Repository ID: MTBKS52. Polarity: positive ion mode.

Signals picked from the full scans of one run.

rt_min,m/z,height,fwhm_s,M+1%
7.66,485.247,5.0e1,7,-
7.66,137.135,2.6e1,8,-
7.66,277.099,1.0e1,3,-
7.66,652.212,8.1e0,5,-
7.67,119.088,2.9e1,2,-
7.68,273.085,3.2e1,9,-
7.68,105.073,1.7e1,5,-
7.68,121.104,1.7e1,5,-
7.70,566.319,6.6e0,3,-
7.71,110.020,2.4e1,5,-
7.71,126.955,6.1e0,5,-
7.72,185.987,6.1e0,6,-
7.74,117.942,1.0e1,2,-
7.75,128.956,4.9e1,5,-
7.75,186.965,4.5e1,5,-
7.75,268.078,1.9e1,5,-
7.75,102.092,1.0e1,2,-
7.75,115.969,1.5e1,5,-
7.75,111.521,1.3e1,12,-
7.77,113.014,8.1e0,4,-
7.79,130.006,7.1e0,10,-
7.80,171.995,1.7e1,6,-
7.80,117.963,7.1e0,7,-
7.81,100.509,1.9e1,22,-
7.82,199.988,8.1e0,6,-
7.82,100.015,7.1e0,4,-
7.83,154.998,2.4e1,6,-
7.83,158.006,1.6e1,7,-
7.84,153.985,1.3e1,3,-
7.86,241.885,1.6e1,3,-
7.87,158.002,1.7e1,5,-
7.88,680.277,2.5e1,7,-
7.88,111.522,1.2e1,4,-
7.89,607.303,2.6e1,9,-
7.90,283.246,3.6e1,6,-
7.90,124.958,9.1e0,4,-
7.90,176.971,6.1e0,5,-
7.91,112.017,5.2e1,28,-
7.91,111.985,2.8e1,19,-
7.91,171.994,2.1e1,4,-
